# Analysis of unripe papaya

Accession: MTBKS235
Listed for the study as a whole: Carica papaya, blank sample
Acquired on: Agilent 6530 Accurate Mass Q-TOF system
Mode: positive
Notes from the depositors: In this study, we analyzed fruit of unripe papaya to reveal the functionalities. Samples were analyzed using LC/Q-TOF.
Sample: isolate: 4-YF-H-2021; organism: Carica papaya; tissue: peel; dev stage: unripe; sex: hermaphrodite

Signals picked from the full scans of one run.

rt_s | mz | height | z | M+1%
22 | 924.013 | 3.4e3 | - | -
29 | 922.010 | 1.0e5 | 1 | 19
29 | 121.051 | 3.2e4 | - | -
43 | 924.014 | 4.0e3 | - | -
47 | 182.981 | 3.3e3 | - | -
50 | 922.010 | 1.1e5 | 1 | 20
51 | 121.051 | 3.0e4 | - | -
62 | 128.952 | 3.8e3 | - | -
68 | 924.014 | 3.6e3 | - | -
72 | 922.010 | 1.2e5 | 1 | 20
72 | 121.051 | 3.8e4 | - | -
93 | 158.002 | 1.1e4 | - | -
93 | 116.977 | 3.6e3 | - | -
94 | 922.010 | 1.2e5 | 1 | 20
94 | 121.051 | 3.0e4 | - | -
96 | 922.010 | 1.1e5 | 1 | 20
97 | 924.014 | 4.3e3 | - | -
97 | 127.024 | 1.7e4 | - | -
97 | 251.160 | 1.2e4 | - | -
97 | 111.010 | 6.3e3 | - | -
97 | 110.009 | 3.3e4 | - | -
97 | 84.960 | 1.0e4 | - | -
97 | 151.035 | 9.0e3 | - | -
97 | 112.004 | 6.1e3 | - | -
97 | 182.983 | 4.6e3 | - | -
97 | 149.019 | 4.1e3 | - | -
98 | 168.050 | 7.7e3 | - | -
98 | 129.025 | 3.4e3 | - | -
98 | 125.986 | 1.1e4 | - | -
98 | 143.001 | 1.0e4 | - | -
98 | 128.025 | 3.3e3 | - | -
98 | 68.983 | 3.2e3 | - | -
98 | 145.035 | 5.4e3 | - | -
98 | 132.003 | 8.1e3 | - | -
98 | 162.051 | 3.4e3 | - | -
99 | 104.009 | 6.1e3 | - | -
99 | 140.957 | 5.6e3 | - | -
100 | 121.051 | 2.7e4 | - | -
101 | 131.129 | 1.9e4 | - | -
102 | 114.102 | 3.7e3 | - | -
102 | 142.998 | 3.2e3 | - | -
103 | 140.954 | 5.0e3 | - | -
104 | 147.112 | 1.6e4 | 1 | 10
104 | 309.165 | 5.4e3 | - | -
104 | 293.182 | 4.6e3 | - | -
104 | 130.087 | 5.4e3 | - | -
105 | 156.076 | 1.1e4 | 1 | 10
105 | 145.144 | 5.4e3 | - | -
105 | 147.030 | 4.6e3 | - | -
107 | 164.073 | 9.3e3 | - | -
107 | 189.159 | 2.1e4 | 1 | 11
108 | 274.873 | 6.0e3 | - | -
108 | 290.847 | 2.2e4 | 1 | 5
108 | 124.923 | 5.6e3 | - | -
108 | 458.770 | 5.6e3 | - | -
108 | 526.757 | 3.7e3 | - | -
108 | 122.925 | 3.2e4 | - | -
108 | 206.885 | 1.3e4 | - | -
108 | 542.731 | 6.9e3 | - | -
108 | 251.031 | 3.9e3 | - | -
108 | 544.730 | 3.7e3 | - | -
108 | 442.796 | 3.3e3 | - | -
108 | 208.883 | 3.1e3 | - | -
110 | 292.933 | 4.6e3 | - | -
110 | 192.999 | 3.3e3 | - | -
110 | 208.972 | 2.3e4 | - | -
110 | 210.970 | 4.1e3 | - | -
110 | 371.025 | 3.6e3 | - | -
111 | 378.981 | 1.0e4 | 1 | 18
111 | 162.075 | 3.7e3 | - | -
111 | 262.068 | 1.6e4 | 1 | 11
111 | 213.074 | 4.9e3 | - | -
111 | 155.042 | 3.2e3 | - | -
111 | 222.028 | 3.3e3 | - | -
112 | 175.119 | 3.8e4 | 1 | 8
112 | 171.016 | 1.5e4 | - | -
112 | 185.033 | 6.0e3 | - | -
112 | 326.128 | 4.3e3 | - | -
112 | 333.069 | 4.1e4 | 1 | 13
112 | 304.149 | 9.3e3 | 1 | 17
112 | 206.102 | 7.1e3 | 1 | 12
112 | 224.112 | 2.1e4 | 1 | 13
112 | 319.034 | 8.6e3 | - | -
112 | 337.171 | 8.5e3 | 1 | 15
112 | 347.084 | 3.6e3 | - | -
113 | 342.138 | 5.3e3 | - | -
113 | 88.042 | 1.1e4 | - | -
113 | 481.085 | 5.7e3 | 1 | 24
113 | 133.060 | 8.8e5 | - | -
113 | 87.055 | 5.2e4 | - | -
113 | 220.081 | 2.7e4 | 1 | 11
113 | 106.050 | 1.9e4 | 1 | 6
113 | 116.034 | 5.7e4 | 1 | 5
113 | 184.072 | 1.8e4 | - | -
113 | 238.091 | 1.4e4 | 1 | 12
113 | 258.110 | 3.6e3 | - | -
114 | 134.059 | 5.3e4 | 1 | 14
114 | 268.105 | 1.5e4 | 1 | 14
114 | 74.024 | 1.5e4 | - | -
114 | 101.071 | 4.9e3 | - | -
